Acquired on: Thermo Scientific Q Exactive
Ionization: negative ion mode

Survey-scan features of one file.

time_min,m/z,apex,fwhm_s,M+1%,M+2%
15.39,421.001,4.3e4,3,-,-
15.39,395.173,4.2e4,8,-,-
15.39,320.047,4.2e4,3,-,-
15.40,235.953,2.2e5,9,-,-
15.40,434.948,1.7e5,13,-,-
15.40,278.000,1.4e5,7,-,-
15.40,313.930,1.2e5,4,-,-
15.40,95.025,1.0e5,20,-,-
15.40,82.003,8.2e4,3,-,-
15.40,101.010,6.8e4,6,-,-
15.40,162.939,6.0e4,5,-,-
15.40,114.019,5.2e4,194,-,-
15.40,147.962,5.1e4,7,-,-
15.41,101.981,3.3e5,7,-,-
15.41,140.998,2.6e5,8,-,-
15.41,126.950,6.0e4,7,-,-
15.42,76.970,1.5e5,9,-,-
15.42,141.029,3.2e5,3,-,-
15.42,352.945,2.3e5,17,-,-
15.42,270.942,1.9e5,40,-,-
15.42,239.039,9.4e4,6,-,-
15.42,135.971,9.1e4,11,-,-
15.42,132.923,7.7e4,10,-,-
15.42,142.012,5.8e4,9,-,-
15.43,115.040,2.7e5,22,-,-
15.43,176.044,6.1e4,35,-,-
15.43,392.937,5.8e4,15,-,-
15.43,140.008,5.0e4,6,-,-
15.44,115.920,8.5e4,12,-,-
15.44,118.927,6.3e4,9,-,-
15.44,196.025,4.5e4,7,-,-
15.45,171.957,6.1e4,57,-,-
15.45,148.906,5.3e4,6,-,-
15.45,305.194,5.0e4,9,-,-
15.46,117.928,2.5e5,6,-,-
15.46,99.926,1.7e5,7,-,-
15.46,96.976,1.4e5,62,-,-
15.46,160.935,1.1e5,7,-,-
15.46,98.975,9.1e4,5,-,-
15.46,173.957,6.6e4,6,-,-
15.46,205.867,5.7e4,31,-,-
15.47,159.939,7.9e4,9,-,-
15.47,141.235,5.3e4,5,-,-
15.48,76.970,1.9e5,10,-,-
15.48,100.985,1.4e5,32,-,-
15.48,203.868,6.4e4,58,-,-
15.49,96.969,1.4e5,15,-,-
15.49,82.003,4.6e4,10,-,-
15.50,310.934,8.6e4,43,-,-
15.50,254.961,5.4e4,23,-,-
15.50,233.154,5.4e4,56,-,-
15.51,223.127,1.3e5,11,-,-
15.51,142.074,1.2e5,10,-,-
15.51,135.045,7.7e4,4,-,-
15.51,99.038,7.2e4,11,-,-
15.51,134.973,6.5e4,32,-,-
15.51,126.951,5.0e4,5,-,-
15.51,181.087,4.5e4,13,-,-
15.51,180.932,4.2e4,9,-,-
15.52,98.975,7.3e4,11,-,-
15.53,101.981,1.6e5,37,-,-
15.53,188.939,8.7e4,26,-,-
15.53,126.859,4.9e4,12,-,-
15.54,127.897,2.6e5,67,-,-
15.55,223.124,7.1e4,10,-,-
15.55,145.970,6.5e4,53,-,-
15.56,256.995,1.2e5,67,-,-
15.56,103.022,4.8e4,45,-,-
15.57,135.045,7.6e4,7,-,-
15.57,155.065,6.0e4,8,-,-
15.58,144.975,8.9e4,35,-,-
15.59,141.004,1.9e5,5,-,-
15.61,367.046,4.5e4,59,-,-
15.62,162.960,1.0e5,45,-,-
15.62,155.065,5.7e4,4,-,-
15.64,147.022,5.5e4,17,-,-
15.66,255.232,1.7e5,68,-,-
15.66,96.969,1.6e5,7,-,-
15.67,186.103,1.1e5,47,-,-
15.67,104.035,7.5e4,2,-,-
15.68,99.037,5.4e4,10,-,-
15.69,98.975,5.3e4,6,-,-
15.69,154.940,4.2e4,5,-,-
15.70,376.906,4.8e4,32,-,-
15.71,76.970,1.9e5,6,-,-
15.71,283.264,9.1e4,52,-,-
15.71,228.931,6.6e4,53,-,-
15.71,294.903,5.6e4,36,-,-
15.73,135.045,8.7e4,3,-,-
15.73,106.041,7.5e4,26,-,-
15.74,155.065,7.4e4,7,-,-
15.75,211.882,5.8e4,41,-,-
15.77,141.029,1.3e5,7,-,-
15.77,105.955,4.2e4,13,-,-
15.78,365.051,9.8e4,65,-,-
15.79,135.045,7.9e4,5,-,-
15.79,104.035,7.7e4,7,-,-
15.85,155.065,6.1e4,7,-,-
15.86,188.905,6.5e4,50,-,-
15.90,76.970,1.6e5,7,-,-
15.91,104.035,7.8e4,41,-,-
15.92,156.998,1.2e5,70,-,-
15.96,135.045,7.9e4,12,-,-
15.96,141.004,7.3e4,5,-,-
15.96,281.107,4.5e4,14,-,-
15.97,141.035,4.6e4,10,-,-
15.99,147.022,6.3e4,8,-,-
16.01,146.909,4.5e4,48,-,-
16.02,96.960,9.3e4,92,-,-
16.07,117.928,1.7e5,64,-,-
16.07,131.035,6.1e4,86,-,-
16.08,217.835,1.6e5,59,-,-
16.10,147.023,5.8e4,15,-,-
16.11,135.045,7.1e4,8,-,-
16.12,134.894,4.0e5,46,-,-
16.12,136.891,1.3e5,42,-,-
16.16,141.070,3.8e5,4,-,-
16.18,140.963,3.4e5,3,-,-
16.19,141.070,3.7e5,4,-,-
16.19,140.962,1.3e5,3,-,-
16.19,271.998,1.0e5,106,-,-
16.19,115.920,6.9e4,49,-,-
16.20,135.045,7.2e4,5,-,-
16.20,135.895,5.3e4,37,-,-
16.21,270.003,2.7e5,108,-,-
16.22,76.970,1.6e5,18,-,-
16.22,272.883,1.0e5,30,-,-
16.24,215.837,3.5e5,60,-,-
16.26,141.070,3.2e5,9,-,-
16.26,313.931,1.0e5,25,-,-
16.26,320.047,8.0e4,14,-,-
16.26,135.045,7.1e4,3,13,-
16.26,192.911,4.4e4,32,-,-
16.28,98.972,1.2e5,23,-,-
16.30,278.000,3.1e5,14,-,-
16.31,239.016,4.1e5,82,-,-
16.31,155.065,7.5e4,18,-,-
16.33,140.963,2.7e5,6,-,-
16.34,135.045,6.8e4,11,-,-
16.35,239.039,1.2e5,25,10,-
16.42,155.065,7.7e4,8,-,-
16.44,140.962,6.0e4,3,-,-
16.45,141.070,2.1e5,3,-,-
16.50,140.962,1.4e5,4,-,-
16.50,155.065,6.6e4,7,-,-
16.53,140.965,5.0e4,3,-,-
16.56,140.962,6.8e4,4,12,-
16.58,140.963,1.8e5,14,5,-
16.58,155.065,6.1e4,3,-,-
16.60,141.070,1.9e5,8,-,-
16.64,135.045,6.8e4,16,-,-
16.64,155.065,5.9e4,6,-,-
16.66,147.022,4.3e4,14,-,-
16.69,140.964,7.7e4,5,-,-
16.70,154.939,4.7e4,10,-,-
16.72,141.070,1.5e5,4,-,-
16.73,104.035,5.2e4,21,-,-
16.78,140.964,1.5e5,12,-,-
16.78,155.065,5.4e4,7,-,-
16.78,154.940,5.0e4,15,-,-
16.80,156.998,1.3e5,19,-,-
16.80,260.975,4.2e4,47,-,-
16.81,148.970,4.2e4,73,-,-
16.85,140.963,1.4e5,6,-,-
16.86,141.070,1.5e5,5,-,-
16.90,76.970,1.9e5,42,-,-
16.91,141.070,1.4e5,9,-,-
16.91,146.908,5.5e4,15,-,-
16.91,147.022,4.6e4,17,-,-
16.95,155.065,5.3e4,5,-,-
16.97,140.963,1.4e5,6,-,-
17.12,391.908,4.7e4,30,-,-
17.13,315.927,4.5e4,29,-,-
17.16,313.931,4.6e5,37,-,-
17.22,173.957,8.5e4,44,-,-
17.22,232.924,6.4e4,94,-,-
17.22,95.010,4.7e4,25,-,-
17.23,155.065,4.8e4,4,-,-
17.26,154.940,5.5e4,9,-,-
17.26,94.951,4.4e4,9,-,-
17.31,258.081,6.3e4,32,-,-
17.32,255.107,2.6e5,32,-,-
17.32,173.032,9.6e4,6,-,-
17.33,155.065,7.5e4,4,-,-
17.33,195.086,6.3e4,34,-,-
17.34,135.045,7.4e4,44,-,-
17.35,173.176,1.2e5,12,-,-
17.35,155.063,5.9e4,12,-,-
17.35,369.197,5.1e4,25,-,-
17.36,173.030,7.3e4,6,-,-
17.37,145.043,1.7e5,3,-,-
17.38,217.057,1.0e5,34,-,-
17.39,145.153,2.4e5,14,-,-
17.39,155.065,7.4e4,4,-,-
17.41,76.970,2.3e5,32,-,-
17.41,271.081,7.9e4,48,-,-
17.41,347.215,6.0e4,24,-,-
17.41,398.123,5.3e4,39,-,-
17.42,196.994,2.9e5,66,-,-
17.42,156.077,2.4e5,32,6,-
17.42,187.128,7.3e4,22,-,-
17.42,248.071,4.6e4,40,-,-
17.43,341.191,7.7e4,23,-,-
17.43,331.093,4.1e4,32,-,-
17.45,116.928,4.5e5,5,-,-
17.46,174.101,1.4e5,32,-,-
17.46,132.086,1.4e5,33,-,-
17.47,227.101,3.5e5,29,8,-
17.47,241.086,1.5e5,30,-,-
17.47,236.100,6.8e4,30,-,-
17.48,230.075,1.1e5,26,-,-
17.48,303.087,5.5e4,29,-,-
17.50,135.045,6.0e4,3,-,-
17.51,145.042,2.4e5,11,-,-
17.51,140.963,1.0e5,15,-,-
17.51,154.940,6.5e4,14,-,-
17.51,94.951,4.7e4,13,-,-
17.51,185.090,4.6e4,29,-,-
17.54,173.031,1.1e5,3,-,-
17.55,319.063,1.1e5,28,-,-
17.55,147.102,7.8e4,29,-,-
17.55,131.034,6.6e4,5,-,-
17.55,293.063,6.5e4,43,-,-
17.56,145.042,2.4e5,16,7,-
17.58,145.154,2.2e5,4,7,-
17.58,173.176,9.8e4,7,-,-
17.58,287.109,5.2e4,35,-,-
17.59,141.070,9.1e4,8,-,-
17.59,155.063,5.9e4,9,-,-
17.59,95.010,4.5e4,8,-,-
17.60,76.970,2.4e5,59,-,-
17.62,155.065,5.9e4,16,-,-
17.63,265.057,7.3e4,57,-,-
17.63,157.005,6.3e4,116,-,-
17.66,173.031,9.0e4,11,-,-
17.67,140.963,9.0e4,10,-,-
17.69,145.154,1.3e5,8,-,-
17.69,173.957,8.5e4,10,-,-
17.75,135.045,7.0e4,15,-,-
17.77,320.047,1.3e5,80,-,-
17.79,173.957,7.8e4,6,-,-
17.79,147.029,5.2e4,104,-,-
17.81,145.153,1.4e5,6,-,-
17.84,135.045,7.0e4,27,-,-
17.86,141.070,7.9e4,3,-,-
17.88,173.957,7.5e4,13,-,-
17.89,145.043,9.4e4,3,-,-
17.89,140.964,7.8e4,10,-,-
17.89,94.951,4.3e4,16,-,-
17.90,96.939,5.8e4,11,-,-
17.94,145.042,1.2e5,12,-,-
17.94,154.940,5.8e4,11,-,-
18.00,279.000,7.2e4,100,-,-
18.01,355.977,9.0e4,102,-,-
18.01,279.997,4.4e4,119,-,-
18.02,186.124,4.9e5,12,9,-
18.05,95.010,4.3e4,22,-,-
18.09,97.000,6.4e4,25,-,-
18.11,145.042,6.4e4,13,-,-
18.13,173.957,6.6e4,6,-,-
18.17,96.939,7.3e4,7,-,-
18.22,141.070,6.4e4,8,-,-
18.22,145.154,5.5e4,8,-,-
18.25,391.908,5.9e4,40,-,-
18.25,95.010,4.2e4,13,-,-
18.26,247.989,2.3e5,70,-,-
18.26,135.045,6.5e4,3,-,-
18.26,295.920,4.8e4,40,-,-
18.28,96.939,8.3e4,3,-,-
18.28,315.927,6.8e4,46,16,-
18.28,154.939,5.6e4,3,-,-
18.28,94.951,4.1e4,15,-,-
18.30,97.000,7.1e4,4,-,-
18.30,155.064,4.7e4,4,-,-
18.30,145.154,4.2e4,4,-,-
18.31,140.964,5.4e4,12,-,-
18.31,154.941,4.8e4,7,-,-
18.31,145.043,4.3e4,9,-,-
18.32,237.957,4.7e4,52,-,-
18.34,141.069,5.7e4,3,-,-
18.35,155.063,5.5e4,7,-,-
18.37,214.131,4.7e4,10,-,-
18.39,141.070,6.0e4,9,-,-
18.40,97.000,8.7e4,8,-,-
18.42,154.940,5.7e4,11,-,-
18.44,96.939,8.8e4,9,-,-
18.53,96.939,9.8e4,9,-,-
18.53,154.940,5.7e4,6,-,-
18.53,140.963,5.5e4,6,-,-
18.56,141.070,5.5e4,14,-,-
18.60,97.000,9.8e4,14,-,-
18.60,155.063,5.5e4,7,-,-
18.62,96.939,8.7e4,4,-,-
18.62,135.045,6.0e4,26,-,-
18.69,97.000,1.0e5,5,-,-
18.69,155.063,5.4e4,4,-,-
18.69,141.070,5.1e4,6,-,-
18.70,96.939,5.2e4,3,-,-
18.77,141.069,5.2e4,10,-,-
18.77,96.960,5.0e4,21,-,-
18.80,97.000,9.8e4,6,-,-
18.83,96.939,1.1e5,23,-,-
18.91,97.000,1.1e5,20,-,-
18.96,155.062,5.6e4,20,-,-
18.96,141.070,4.8e4,13,-,-
18.96,194.992,4.5e4,14,-,-
